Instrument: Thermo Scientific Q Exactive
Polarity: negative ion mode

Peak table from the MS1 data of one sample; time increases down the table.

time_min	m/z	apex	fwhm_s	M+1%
4.03	185.046	4.9e5	9	-
4.03	233.103	4.8e5	5	-
4.03	202.091	4.8e5	4	-
4.03	201.113	4.5e5	5	-
4.03	297.135	3.8e5	5	-
4.03	239.093	3.7e5	7	-
4.03	201.077	3.7e5	8	-
4.03	369.302	3.6e5	5	25
4.03	297.171	3.5e5	5	-
4.03	169.051	3.4e5	10	-
4.03	199.061	3.3e5	7	-
4.03	335.127	3.3e5	4	-
4.03	249.127	3.1e5	4	-
4.03	183.066	2.9e5	10	-
4.03	271.192	2.9e5	4	-
4.03	229.181	2.7e5	4	-
4.03	293.080	2.7e5	5	-
4.03	339.086	2.6e5	4	-
4.03	357.156	2.6e5	6	-
4.03	171.066	2.5e5	10	-
4.03	267.065	2.4e5	5	-
4.03	293.117	2.4e5	4	-
4.03	131.071	2.3e5	7	-
4.03	351.122	2.3e5	5	-
4.03	203.056	2.3e5	16	-
4.03	265.085	2.3e5	5	-
4.03	157.087	2.2e5	16	-
4.03	868.563	2.1e5	6	57
4.03	301.166	2.1e5	6	-
4.03	319.132	2.0e5	4	-
4.03	225.114	1.9e5	4	-
4.03	193.051	1.9e5	6	-
4.03	226.122	1.9e5	4	-
4.03	383.317	1.9e5	5	-
4.03	373.188	1.9e5	5	-
4.03	343.213	1.8e5	5	-
4.03	251.070	1.8e5	5	-
4.03	289.093	1.7e5	12	-
4.03	307.132	1.7e5	4	-
4.03	840.577	1.4e6	6	44
4.03	817.536	1.0e6	7	80
4.03	844.566	8.0e5	8	50
4.03	97.066	5.2e5	6	-
4.03	334.252	4.0e5	5	22
4.03	277.122	3.2e5	4	-
4.03	203.093	3.1e5	5	-
4.03	153.092	3.1e5	6	-
4.03	307.096	3.1e5	5	-
4.03	279.101	3.1e5	4	-
4.03	169.087	3.0e5	8	-
4.03	269.080	2.8e5	6	-
4.03	217.072	2.7e5	15	-
4.03	173.082	2.5e5	6	-
4.03	766.541	2.2e5	4	45
4.03	127.077	2.2e5	9	-
4.03	225.077	2.2e5	6	-
4.03	281.140	1.9e5	4	-
4.03	864.532	1.9e5	6	-
4.03	281.080	1.8e5	5	-
4.03	183.103	1.8e5	5	-
4.04	143.071	6.7e5	115	-
4.04	145.014	4.2e5	15	-
4.04	136.077	3.2e5	5	-
4.04	143.035	2.1e5	13	-
4.05	98.967	1.6e6	11	-
4.05	159.066	4.7e5	4	-
4.05	333.112	4.2e5	5	-
4.05	83.050	2.0e5	34	-
4.06	313.100	3.6e5	4	-
4.07	816.576	4.7e5	7	58
4.07	135.895	2.3e5	13	-
4.07	71.014	8.3e5	23	-
4.09	792.533	9.5e5	8	49
4.09	136.892	6.5e5	12	-
4.09	426.186	2.3e5	9	-
4.12	218.104	2.2e5	39	-
4.15	181.062	1.9e5	13	-
4.16	224.008	1.9e5	119	-
4.17	208.935	2.3e5	50	-
4.23	141.017	1.2e6	50	6
4.31	106.041	2.4e5	1	-
4.41	179.038	2.3e5	55	-
4.45	169.007	1.8e5	97	-
4.69	330.920	2.9e5	113	-
4.96	106.041	3.1e5	2	-
5.05	106.041	2.3e5	3	-
5.07	171.103	1.1e6	23	12
5.21	106.041	2.3e5	2	-
5.21	127.017	2.0e5	13	-
5.27	127.017	1.7e5	2	-
5.34	199.098	3.1e5	57	-
5.37	127.017	2.0e5	9	-
5.54	127.017	1.8e5	8	-
5.60	106.041	4.3e5	1	-
5.63	514.285	2.9e5	38	-
5.88	127.017	2.8e5	20	-
5.98	944.013	2.1e5	5	-
6.07	479.326	2.0e5	12	-
6.12	127.017	2.7e5	22	-
6.17	730.669	1.7e5	13	-
6.20	782.341	2.3e5	4	-
6.22	694.002	5.0e5	85	-
6.25	800.675	2.4e5	5	-
6.28	127.017	2.8e5	13	-
6.31	837.008	3.1e5	7	-
6.31	552.660	3.9e5	64	-
6.32	784.338	3.2e5	44	-
6.33	98.949	3.7e5	38	-
6.33	839.338	3.7e5	30	-
6.37	640.333	2.3e5	7	-
6.42	695.334	5.2e5	90	19
6.42	837.508	2.1e5	5	-
6.42	445.322	4.9e5	58	-
6.42	730.003	2.7e5	5	-
6.42	553.992	2.6e5	57	-
6.44	588.661	1.9e5	64	-
6.44	677.666	1.8e5	4	-
6.44	553.325	3.6e5	34	-
6.45	551.328	3.7e5	46	-
6.45	606.994	1.9e5	34	-
6.45	980.679	1.7e5	11	-
6.48	482.655	2.2e5	35	-
6.49	835.343	2.4e5	41	-
6.49	459.994	2.2e5	58	-
6.49	946.010	1.8e5	17	-
6.50	696.665	4.3e5	25	-
6.50	587.995	2.0e5	17	-
6.53	127.017	2.5e5	10	-
6.53	429.651	2.2e5	29	-
6.55	783.672	3.3e5	35	-
6.55	660.664	1.7e5	24	-
6.56	426.989	4.4e5	83	-
6.56	443.991	3.4e5	33	-
6.56	463.655	2.7e5	43	-
6.56	766.004	2.5e5	4	-
6.56	873.341	1.7e5	21	-
6.57	693.336	3.9e5	60	-
6.59	838.506	2.1e5	5	-
6.60	491.489	5.1e5	110	-
6.60	659.998	2.4e5	35	-
6.60	554.657	1.9e5	15	-
6.60	447.319	2.5e5	42	-
6.60	677.000	1.8e5	23	-
6.61	658.667	2.4e5	44	-
6.62	461.991	8.1e5	105	-
6.62	499.657	7.9e5	84	-
6.62	490.490	6.9e5	104	-
6.62	496.994	4.0e5	86	-
6.62	519.987	2.8e5	72	-
6.62	517.324	4.1e5	57	-
6.63	836.676	4.0e5	52	-
6.63	492.487	3.3e5	72	-
6.63	605.663	2.0e5	22	-
6.63	427.654	5.7e5	80	-
6.63	783.007	3.4e5	27	-
6.63	802.006	2.9e5	20	-
6.63	458.996	2.2e5	97	-
6.64	640.999	2.5e5	25	-
6.64	436.488	6.7e5	105	-
6.64	838.673	3.8e5	73	-
6.64	433.493	1.8e5	28	-
6.65	444.656	4.3e5	72	-
6.65	891.508	1.8e5	19	-
6.65	498.991	8.1e5	91	-
6.65	408.988	7.2e5	97	-
6.65	497.660	6.8e5	63	-
6.65	767.336	1.9e5	24	-
6.66	840.004	3.6e5	26	-
6.66	410.652	2.6e5	25	-
6.66	70.965	1.8e5	25	-
6.68	836.010	4.7e5	53	-
6.68	479.992	3.0e5	50	-
6.68	786.335	2.2e5	19	-
6.69	446.653	3.5e5	57	-
6.69	409.321	3.0e5	29	-
6.69	803.337	2.3e5	26	-
6.70	110.917	4.6e5	112	-
6.70	801.340	2.4e5	21	-
6.70	358.981	7.9e5	118	-
6.70	785.004	4.2e5	19	-
6.70	945.510	2.0e5	6	-
6.72	587.330	1.9e5	39	-
6.72	542.494	2.3e5	54	-
6.73	428.320	4.6e5	60	-
6.73	462.324	2.5e5	34	-
6.74	785.669	2.7e5	33	-
6.75	332.479	4.7e5	119	-
6.75	428.986	3.4e5	48	-
6.75	543.493	2.5e5	64	-
6.75	606.329	1.9e5	26	-
6.75	460.993	1.0e6	116	-
6.75	515.993	8.3e5	88	50
6.75	411.984	7.4e5	95	-
6.75	489.491	6.9e5	113	-
6.75	465.985	4.7e5	35	-
6.75	516.658	4.3e5	65	97
6.75	426.323	3.6e5	50	-
6.75	513.996	3.2e5	82	-
6.75	697.331	2.8e5	23	-
6.75	659.332	2.7e5	14	-
6.75	518.656	2.6e5	12	-
6.75	514.661	2.4e5	11	-
6.75	692.671	2.4e5	21	-
6.75	766.671	2.3e5	6	-
6.75	569.995	2.1e5	41	-
6.75	411.318	1.8e5	21	-
6.75	945.011	1.8e5	16	-
6.76	838.007	6.5e5	77	45
6.76	434.491	4.2e5	78	-
6.76	732.000	2.1e5	16	-
6.76	836.509	1.9e5	11	-
6.76	695.999	5.0e5	67	-
6.76	464.321	2.4e5	23	-
6.76	697.996	1.8e5	32	-
6.77	498.325	8.1e5	81	-
6.77	353.988	7.2e5	105	-
6.77	500.322	5.7e5	80	-
6.77	500.988	4.0e5	65	-
6.77	514.994	3.1e5	90	-
6.77	765.339	2.1e5	46	-
6.77	570.993	1.9e5	51	-
6.78	407.990	9.9e5	104	-
6.78	331.480	9.9e5	124	-
6.78	199.970	9.4e5	137	-
6.78	384.484	6.3e5	95	-
6.78	488.493	5.6e5	116	-
6.78	837.341	4.6e5	30	-
6.78	466.984	3.9e5	119	-
6.78	425.657	2.6e5	16	-
6.78	412.982	2.0e5	43	-
6.78	307.974	1.8e5	93	-
6.78	464.987	1.3e6	112	-
6.78	327.486	9.1e5	118	-
6.78	382.487	8.6e5	105	-
6.78	410.985	6.6e5	89	-
6.78	437.487	5.9e5	104	-
6.78	694.668	5.5e5	82	-
6.78	438.485	3.9e5	88	-
6.78	380.490	3.2e5	92	-
6.78	481.989	3.1e5	62	-
6.78	802.671	2.5e5	41	-
6.78	496.328	2.3e5	59	-
6.78	461.658	1.9e5	33	-
6.79	435.490	6.3e5	103	-
6.79	604.997	1.8e5	13	-
6.79	837.675	1.7e5	13	-
6.79	146.967	4.3e5	106	-
6.79	352.989	3.8e5	110	-
6.79	178.950	1.7e5	123	-
6.80	623.997	2.6e5	18	-
6.80	383.485	8.5e5	109	-
6.80	551.994	3.7e5	59	-
6.80	326.488	2.6e5	72	-
6.80	359.979	2.2e5	105	-
6.81	409.987	1.5e6	104	-
6.81	515.327	3.0e5	52	-
6.81	501.654	2.8e5	8	-
6.81	642.330	2.6e5	6	-
6.81	658.001	2.1e5	5	-
6.81	357.982	1.0e6	116	-
6.81	408.655	2.5e5	16	-
6.82	481.323	3.4e5	30	-
6.82	381.488	6.3e5	105	-
6.82	641.664	2.3e5	26	-
6.83	463.988	8.7e5	105	-
6.83	305.977	7.2e5	121	-
6.83	487.494	3.5e5	66	-
6.83	274.483	2.8e5	31	-
6.83	241.031	2.4e5	14	-
6.84	550.663	2.6e5	71	-
6.84	445.988	4.4e5	77	-
6.84	518.989	2.3e5	8	-
6.85	277.479	2.8e5	62	-
6.85	127.017	2.7e5	17	-
6.85	296.617	2.3e5	4	-
6.85	413.981	2.2e5	62	-
6.85	933.535	2.0e5	3	-
6.85	443.325	2.0e5	13	-
6.85	810.531	2.0e5	6	-
6.85	834.529	1.8e5	7	-
6.86	302.982	5.3e5	82	-
6.86	528.309	2.8e5	4	-
6.86	806.499	1.9e5	6	60
6.86	504.310	1.8e5	3	-
6.86	555.350	1.7e5	4	-
6.86	514.285	6.3e5	4	37
6.86	476.279	5.3e5	4	26
6.86	582.378	4.4e5	5	32
6.86	544.318	3.6e5	4	-
6.86	304.979	2.8e5	48	-
6.87	556.318	1.3e6	5	32
6.87	508.341	4.3e5	4	32
6.87	480.658	3.7e5	50	-
6.87	100.004	3.6e5	7	-
6.87	300.985	3.2e5	43	-
6.87	544.492	2.5e5	67	-
6.87	534.305	2.3e5	5	-
6.87	622.000	2.0e5	13	-
6.87	619.290	1.1e6	5	37
6.87	524.300	9.2e5	6	31
6.87	231.088	5.5e5	19	-
6.87	478.295	4.0e5	4	27
6.87	305.161	3.2e5	4	-
6.87	496.269	3.0e5	4	-
6.87	571.289	2.9e5	5	-
6.87	231.078	1.8e5	4	-
6.88	91.967	8.6e5	113	-
6.88	299.223	3.9e5	5	-
6.88	433.236	2.4e5	4	-
6.88	406.991	2.3e5	97	-
6.88	192.067	2.3e5	8	-
6.88	604.319	2.2e5	3	-
6.88	462.287	2.2e5	4	-
6.88	661.329	1.9e5	5	-
6.88	386.481	1.9e5	28	-
6.88	787.000	1.8e5	35	-
6.89	106.923	1.4e6	111	-
6.89	250.977	1.3e6	124	-
6.89	178.051	6.8e5	6	-
6.89	385.482	3.7e5	98	-
6.89	409.236	1.9e5	5	-
6.89	203.093	1.8e5	22	-
6.89	261.098	1.8e5	20	-
6.89	285.208	7.0e5	7	-
6.89	498.263	2.5e5	8	-
6.89	273.098	1.8e5	20	-
6.90	108.920	1.3e6	116	-
6.90	246.983	1.2e6	115	-
6.90	127.944	8.8e5	94	-
6.90	252.974	4.7e5	106	-
6.90	405.993	2.4e5	81	-
6.90	245.103	2.4e5	11	-
6.90	439.484	2.2e5	18	-
6.90	568.996	1.9e5	27	-
6.90	276.480	3.8e5	83	-
6.90	223.038	2.5e5	11	-
6.90	251.069	2.1e5	8	-
6.90	285.127	2.0e5	10	-
6.90	315.218	1.8e5	6	-
6.91	275.481	4.5e5	72	-
6.91	229.108	2.6e5	28	-
6.91	164.012	1.7e5	47	-
6.91	172.098	2.8e5	11	-
6.92	159.066	6.5e5	24	-
6.92	241.108	2.2e5	21	-
6.92	208.065	6.8e5	11	-
6.92	319.241	4.3e5	77	-
6.92	159.025	2.3e5	9	-
6.93	299.986	1.0e6	122	-
6.93	291.210	3.2e5	69	-
6.93	216.981	2.6e5	13	-
6.93	215.093	8.7e5	12	-
6.93	597.495	2.0e5	31	-
6.93	143.035	2.0e5	33	-
6.93	165.033	1.8e5	8	-
6.93	129.039	1.8e5	15	-
6.94	158.082	7.5e5	17	-
6.94	71.014	6.7e5	19	-
6.94	157.051	3.4e5	22	-
6.94	108.029	1.0e6	13	-
6.94	159.086	5.4e5	19	-
6.94	103.023	2.4e5	13	-
6.94	596.496	2.1e5	9	-
6.94	595.498	1.9e5	16	-
6.95	94.991	1.8e5	12	-
6.96	203.043	2.5e5	51	-
6.96	144.030	6.5e5	15	-
6.96	137.036	2.4e5	15	-
6.97	102.020	2.8e5	15	-
6.97	131.035	9.2e5	15	-
6.97	201.077	4.5e5	20	-
6.97	213.077	2.3e5	19	-
6.97	276.932	1.7e5	7	-
6.98	198.954	4.6e5	10	-
6.98	111.045	1.7e5	15	-
7.00	161.046	2.4e5	26	-
7.00	88.004	5.9e5	25	-
7.00	252.942	2.6e5	11	-
7.01	87.009	1.4e6	62	5
7.01	127.040	6.6e5	24	-
7.01	187.098	4.5e5	27	-
7.01	330.919	3.9e5	10	28
7.01	117.056	3.7e5	24	-
7.01	144.067	3.6e5	18	-
7.01	171.066	2.9e5	22	-
7.01	200.932	2.3e5	10	-
7.01	100.040	2.3e5	15	-
7.01	144.870	7.7e5	9	-
7.01	99.009	4.9e5	8	-
7.01	148.864	2.7e5	9	-
7.01	108.902	2.5e5	94	-
7.02	96.922	8.2e5	18	-
7.02	146.867	8.0e5	9	-
7.02	74.025	2.5e5	5	-
7.02	312.909	1.8e5	9	-
7.03	208.935	8.7e5	5	-
7.03	185.082	2.2e5	26	-
7.03	130.957	8.8e5	191	-
7.03	210.932	3.7e5	6	-
7.03	125.900	3.7e5	2	-
